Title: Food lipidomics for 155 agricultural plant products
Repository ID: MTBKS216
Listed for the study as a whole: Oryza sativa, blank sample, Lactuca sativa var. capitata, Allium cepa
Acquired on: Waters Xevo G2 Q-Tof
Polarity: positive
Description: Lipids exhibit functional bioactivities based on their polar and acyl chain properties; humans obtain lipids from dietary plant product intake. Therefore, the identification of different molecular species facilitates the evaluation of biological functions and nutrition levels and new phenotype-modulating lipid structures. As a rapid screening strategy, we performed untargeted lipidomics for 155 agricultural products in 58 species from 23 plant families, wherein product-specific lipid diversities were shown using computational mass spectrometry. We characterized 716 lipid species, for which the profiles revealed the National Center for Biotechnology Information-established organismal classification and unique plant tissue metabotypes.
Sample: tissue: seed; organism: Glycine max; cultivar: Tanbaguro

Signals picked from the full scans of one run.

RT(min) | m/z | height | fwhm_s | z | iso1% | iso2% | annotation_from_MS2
0.22 | 227.1265 | 2.5e3 | 11 | - | - | - |
0.22 | 365.1070 | 6.3e3 | 1 | - | - | - |
0.23 | 381.0799 | 5.2e3 | 7 | - | - | - |
0.26 | 104.1083 | 5.1e4 | 5 | 1 | 7 | - |
0.26 | 455.0748 | 1.7e4 | 5 | - | - | - |
0.26 | 433.1127 | 1.3e4 | 8 | 1 | 22 | - |
0.26 | 138.0561 | 4.0e3 | 5 | - | - | - |
0.26 | 156.0436 | 4.0e3 | 3 | - | - | - |
0.26 | 130.1610 | 3.5e3 | 6 | - | - | - |
0.26 | 360.1510 | 2.5e3 | 7 | - | - | - |
0.26 | 283.0937 | 2.4e3 | 5 | - | - | - |
0.26 | 325.1120 | 2.4e3 | 6 | - | - | - |
0.26 | 279.1619 | 2.2e3 | 11 | - | - | - |
0.28 | 136.0632 | 4.1e3 | 6 | - | - | - |
0.28 | 130.1582 | 3.9e3 | 11 | - | - | - |
0.28 | 151.0978 | 3.2e3 | 7 | - | - | - |
0.31 | 417.1180 | 6.1e3 | 8 | 1 | 22 | - |
0.33 | 268.1052 | 4.8e3 | 6 | - | - | - |
0.33 | 449.1076 | 2.8e3 | 8 | - | - | - |
0.35 | 255.0662 | 5.4e4 | 5 | 1 | 15 | - |
0.37 | 171.1503 | 5.4e3 | 8 | 1 | 12 | - |
0.37 | 285.0759 | 2.5e3 | 6 | - | - | - |
0.38 | 271.0616 | 2.3e4 | 7 | 1 | 18 | - |
0.43 | 205.1450 | 2.6e3 | 5 | - | - | - |
0.44 | 279.1581 | 2.5e3 | 7 | - | - | - |
0.44 | 231.1016 | 2.2e3 | 2 | - | - | - |
0.45 | 228.1982 | 3.0e3 | 7 | - | - | - |
0.45 | 211.1345 | 2.2e3 | 32 | - | - | - |
0.49 | 144.9837 | 3.4e3 | 45 | - | - | - |
0.64 | 183.1030 | 2.2e3 | 32 | - | - | - |
0.86 | 279.1603 | 2.7e3 | 30 | - | - | - |
0.94 | 211.1342 | 2.7e3 | 24 | - | - | - |
1.14 | 227.1286 | 3.1e3 | 149 | - | - | - |
1.23 | 277.2157 | 2.1e3 | 5 | - | - | - |
1.31 | 149.0244 | 6.3e3 | 8 | 1 | 8 | - |
1.32 | 211.1350 | 2.1e3 | 5 | - | - | - |
1.32 | 205.0872 | 3.8e3 | 8 | - | - | - |
1.33 | 279.1591 | 8.8e3 | 9 | 1 | 23 | - |
1.39 | 518.3230 | 1.2e4 | 6 | 1 | 31 | - | LPC 18:3, C26H48NO7P [M+H]+
1.47 | 211.1330 | 2.3e3 | 24 | - | - | - |
1.50 | 277.2162 | 3.1e3 | 3 | - | - | - |
1.50 | 279.2315 | 6.7e3 | 5 | 1 | 24 | - |
1.52 | 295.2263 | 8.6e3 | 8 | 1 | 21 | - |
1.53 | 183.1026 | 2.2e3 | 30 | - | - | - |
1.55 | 205.0870 | 2.3e3 | 16 | - | - | - |
1.69 | 520.3390 | 2.2e5 | 5 | 1 | 31 | 6 | LPC 18:2, C26H50NO7P [M+H]+
1.69 | 542.3217 | 5.7e3 | 6 | - | - | - |
1.70 | 311.2918 | 2.2e3 | 8 | - | - | - |
1.74 | 478.2925 | 1.8e4 | 4 | 1 | 28 | - | LPE 18:2, C23H44NO7P [M+H]+
1.80 | 496.3399 | 7.8e3 | 4 | 1 | 30 | - |
1.80 | 521.3454 | 2.1e3 | 3 | - | - | - |
1.81 | 622.3799 | 5.5e3 | 8 | - | - | - |
1.82 | 627.3337 | 4.0e3 | 9 | - | - | - |
1.86 | 504.3228 | 1.1e4 | 4 | 1 | 31 | 9 |
1.90 | 496.3393 | 1.0e5 | 4 | 1 | 29 | 5 | LPC 16:0, C24H50NO7P [M+H]+
1.90 | 518.3224 | 3.6e3 | 2 | 1 | 36 | - |
1.97 | 454.2928 | 1.2e4 | 4 | 1 | 19 | - | LPE 16:0, C21H44NO7P [M+H]+
1.97 | 476.2753 | 2.3e3 | 4 | - | - | - |
1.98 | 147.9318 | 2.3e3 | 47 | - | - | - |
2.02 | 522.3547 | 3.4e4 | 4 | 1 | 27 | 5 | LPC 18:1, C26H52NO7P [M+H]+
2.04 | 353.2692 | 2.2e3 | 4 | - | - | - |
2.07 | 169.0845 | 2.4e3 | 3 | - | - | - |
2.08 | 674.4383 | 3.7e3 | 7 | 1 | 33 | - |
2.13 | 336.3248 | 4.4e3 | 4 | 1 | 21 | - |
2.14 | 324.2905 | 1.0e4 | 3 | - | - | - |
2.15 | 352.3204 | 2.3e3 | 7 | - | - | - |
2.16 | 255.2329 | 2.1e3 | 4 | - | - | - |
2.17 | 566.3805 | 5.1e5 | 4 | 1 | 30 | 7 |
2.17 | 588.3635 | 1.0e4 | 4 | 1 | 32 | - |
2.17 | 604.3391 | 3.5e3 | 4 | 1 | 29 | - |
2.20 | 383.3159 | 3.9e3 | 3 | 1 | 10 | - |
2.21 | 512.3328 | 4.4e3 | 4 | - | - | - |
2.31 | 524.3691 | 2.4e3 | 4 | 1 | 32 | - |
2.34 | 377.2654 | 9.9e3 | 3 | 1 | 23 | 4 |
2.34 | 263.2356 | 3.1e3 | 3 | - | - | - |
2.34 | 372.3100 | 8.7e3 | 3 | 1 | 25 | 5 |
2.34 | 393.2377 | 3.0e3 | 2 | - | - | - |
2.34 | 300.2887 | 2.9e3 | 3 | - | - | - |
2.35 | 355.2846 | 8.2e3 | 3 | - | - | - |
2.37 | 183.1019 | 2.3e3 | 17 | - | - | - |
2.41 | 524.3699 | 2.5e4 | 4 | 1 | 27 | 6 | LPC 18:0, C26H54NO7P [M+H]+
2.44 | 256.2651 | 2.7e3 | 2 | - | - | - |
2.46 | 482.3241 | 2.2e3 | 3 | 1 | 19 | - |
2.52 | 169.0868 | 2.7e3 | 25 | - | - | - |
2.56 | 183.1040 | 2.3e3 | 2 | 1 | 10 | - |
2.56 | 353.2671 | 2.9e3 | 2 | - | - | - |
2.56 | 331.2824 | 2.4e3 | 2 | - | - | - |
2.60 | 279.1599 | 3.0e3 | 15 | 1 | 20 | - |
2.72 | 279.1587 | 3.1e3 | 10 | - | - | - |
2.74 | 147.9321 | 2.8e3 | 15 | - | - | - |
2.75 | 298.2745 | 3.3e3 | 3 | 1 | 33 | - |
2.76 | 149.9318 | 2.1e3 | 9 | - | - | - |
2.78 | 228.1958 | 9.6e3 | 3 | 1 | 12 | - |
2.80 | 384.3463 | 2.3e3 | 11 | - | - | - |
2.88 | 279.1583 | 2.6e3 | 7 | - | - | - |
2.92 | 228.1961 | 6.2e3 | 3 | 1 | 14 | - |
2.92 | 244.1908 | 2.5e3 | 3 | - | - | - |
2.95 | 284.2947 | 8.1e3 | 3 | 1 | 20 | - |
2.98 | 794.5284 | 3.4e3 | 3 | 1 | 47 | - |
2.98 | 279.1611 | 2.6e3 | 5 | - | - | - |
2.99 | 796.5427 | 3.8e3 | 5 | - | - | - |
3.00 | 797.5421 | 2.3e3 | 4 | 1 | 62 | - |
3.01 | 310.3123 | 2.2e3 | 1 | - | - | - |
3.02 | 227.1283 | 2.5e3 | 9 | - | - | - |
3.03 | 310.3082 | 2.3e3 | 3 | - | - | - |
3.08 | 583.3935 | 4.9e3 | 3 | 1 | 35 | - |
3.08 | 578.4330 | 2.8e3 | 3 | - | - | - |
3.09 | 578.4398 | 3.0e3 | 4 | 1 | 33 | - |
3.15 | 336.3207 | 2.6e3 | 6 | - | - | - |
3.17 | 798.5625 | 1.7e4 | 7 | 1 | 41 | - | C44H81NO9P+
3.17 | 814.5584 | 2.4e3 | 6 | - | - | - |
3.19 | 796.5445 | 2.3e4 | 5 | 1 | 53 | - |
3.19 | 449.3364 | 2.8e3 | 10 | - | - | - |
3.20 | 149.0243 | 9.8e3 | 10 | 1 | 9 | - |
3.20 | 413.2648 | 7.3e3 | 10 | 1 | 29 | 6 |
3.22 | 391.2829 | 1.2e5 | 9 | 1 | 28 | 5 |
3.22 | 279.1584 | 7.2e3 | 11 | 1 | 20 | - |
3.22 | 429.2385 | 3.4e3 | 9 | - | - | - |
3.22 | 167.0350 | 3.3e3 | 8 | - | - | - |
3.22 | 261.1491 | 2.8e3 | 9 | - | - | - |
3.22 | 436.3407 | 2.3e3 | 8 | - | - | - |
3.24 | 800.5730 | 3.9e3 | 7 | - | - | - |
3.24 | 167.0330 | 2.9e3 | 8 | - | - | - |
3.25 | 754.5005 | 2.1e3 | 4 | 1 | 34 | - |
3.26 | 371.3141 | 9.4e3 | 7 | 1 | 30 | - |
3.27 | 597.4141 | 4.7e3 | 4 | 1 | 19 | - |
3.27 | 592.4551 | 3.1e3 | 4 | 1 | 32 | - |
3.31 | 796.5292 | 2.3e3 | 5 | - | - | - |
3.32 | 774.5617 | 6.6e3 | 7 | 1 | 46 | - |
3.32 | 872.5211 | 2.3e3 | 4 | - | - | - |
3.33 | 772.5479 | 6.4e3 | 4 | 1 | 39 | - |
3.37 | 580.4553 | 3.0e4 | 5 | 1 | 36 | - |
3.37 | 383.3660 | 1.1e4 | 5 | 1 | 31 | - |
3.37 | 585.4100 | 8.9e3 | 7 | 1 | 40 | - |
3.37 | 1147.8313 | 3.7e3 | 3 | - | - | - |
3.39 | 798.5626 | 4.7e4 | 5 | 1 | 50 | 23 | C44H80NO9P [M+H]+
3.41 | 592.4561 | 1.7e4 | 7 | - | - | - |
3.44 | 338.3408 | 1.4e5 | 6 | 1 | 26 | - |
3.44 | 279.1600 | 2.8e3 | 31 | - | - | - |
3.49 | 594.4718 | 5.6e4 | 5 | 1 | 37 | - | C35H64NO6+
3.49 | 397.3808 | 1.9e4 | 5 | - | - | - |
3.49 | 1171.9088 | 5.9e3 | 5 | - | - | - |
3.52 | 875.5430 | 1.8e4 | 5 | - | - | - |
3.52 | 775.5649 | 3.5e3 | 6 | - | - | - |
3.52 | 597.4872 | 2.8e3 | 6 | - | - | - |
3.52 | 802.5904 | 2.3e3 | 17 | - | - | - |
3.55 | 419.3145 | 3.7e4 | 11 | 1 | 25 | 6 |
3.59 | 724.4888 | 5.2e3 | 4 | 1 | 53 | - |
3.59 | 801.5772 | 3.3e3 | 6 | - | - | - |
3.61 | 954.6138 | 1.9e4 | 6 | - | - | - |
3.61 | 399.3462 | 8.9e3 | 10 | 1 | 21 | 7 |
3.64 | 778.5365 | 2.5e5 | 7 | 1 | 52 | 14 | PC 36:6, C44H76NO8P [M+H]+
3.64 | 850.5427 | 7.3e4 | 8 | 1 | 46 | - |
3.64 | 740.5212 | 1.5e4 | 5 | 1 | 43 | - |
3.64 | 830.5559 | 4.7e3 | 15 | 1 | 56 | - |
3.64 | 855.5013 | 3.9e3 | 8 | - | - | - |
3.64 | 416.3702 | 2.2e3 | 11 | - | - | - |
3.68 | 877.5629 | 6.0e4 | 6 | - | - | - |
3.72 | 433.3313 | 2.7e3 | 11 | - | - | - |
3.75 | 754.5389 | 1.9e4 | 7 | - | - | - |
3.75 | 762.5284 | 1.2e4 | 7 | - | - | - | PG 34:3, C40H73O10P [M+NH4]+
3.75 | 716.5244 | 4.9e3 | 12 | - | - | - |
3.78 | 726.5062 | 7.4e4 | 7 | 1 | 48 | 12 | C40H73NO8P+
3.78 | 912.5695 | 2.3e3 | 7 | - | - | - |
3.80 | 788.5432 | 3.0e4 | 5 | 1 | 45 | - | PG 36:4, C42H75O10P [M+NH4]+
3.83 | 780.5541 | 2.4e6 | 8 | 1 | 47 | 13 | PC 36:5, C44H78NO8P [M+H]+
3.83 | 852.5603 | 3.9e5 | 6 | 1 | 47 | 14 | PI 34:2, C43H79O13P [M+NH4]+
3.83 | 835.5342 | 9.7e4 | 8 | 1 | 50 | - |
3.83 | 575.5043 | 3.5e4 | 8 | 1 | 40 | 9 |
3.83 | 780.2660 | 2.9e3 | 12 | - | - | - |
3.83 | 781.7027 | 2.4e3 | 8 | - | - | - |
3.87 | 742.5364 | 7.8e3 | 8 | - | - | - |
3.91 | 738.5061 | 2.3e5 | 6 | 1 | 45 | 13 | PE 36:5, C41H72NO8P [M+H]+
3.91 | 878.5736 | 3.6e4 | 12 | 1 | 47 | - | PI 36:3, C45H81O13P [M+NH4]+
3.91 | 768.5543 | 2.3e4 | 8 | 1 | 52 | - |
3.91 | 861.5502 | 6.0e3 | 8 | - | - | - |
3.91 | 649.5212 | 3.5e3 | 8 | - | - | - |
3.94 | 728.5215 | 2.3e5 | 6 | 1 | 45 | 16 |
3.94 | 765.5464 | 4.6e4 | 10 | 1 | 26 | - |
3.94 | 427.3783 | 2.3e4 | 8 | - | - | - |
3.94 | 702.5074 | 1.8e4 | 6 | 1 | 51 | - |
3.94 | 711.4928 | 1.1e4 | 6 | - | - | - |
3.94 | 688.4886 | 3.9e3 | 14 | - | - | - |
3.97 | 599.5027 | 4.9e3 | 12 | - | - | - |
3.97 | 430.3745 | 2.7e3 | 10 | - | - | - |
4.01 | 756.5525 | 4.2e5 | 8 | 1 | 48 | 13 | PC 34:3, C42H78NO8P [M+H]+
4.01 | 782.4055 | 1.2e4 | 10 | - | - | - |
4.01 | 790.5574 | 3.3e3 | 8 | - | - | - |
4.04 | 782.5690 | 5.0e6 | 8 | 1 | 60 | 16 |
4.04 | 783.4806 | 2.5e4 | 10 | - | - | - |
4.04 | 744.5525 | 1.3e4 | 8 | 1 | 45 | - | C41H79NO8P+
4.10 | 714.5064 | 6.5e4 | 6 | 1 | 45 | 10 | PE 34:3, C39H72NO8P [M+H]+
4.10 | 840.6244 | 8.7e3 | 10 | - | - | - |
4.14 | 704.5222 | 8.7e4 | 8 | 1 | 43 | 12 |
4.14 | 770.5692 | 2.1e4 | 8 | 1 | 48 | - |
4.14 | 650.5384 | 5.1e3 | 8 | - | - | - |
4.18 | 880.5898 | 7.8e4 | 10 | 1 | 48 | 17 | PI 36:2, C45H83O13P [M+NH4]+
4.18 | 730.5368 | 3.9e4 | 10 | 1 | 45 | - | C40H77NO8P+
4.18 | 552.4957 | 3.2e3 | 8 | - | - | - |
4.18 | 767.5631 | 2.2e3 | 8 | - | - | - |
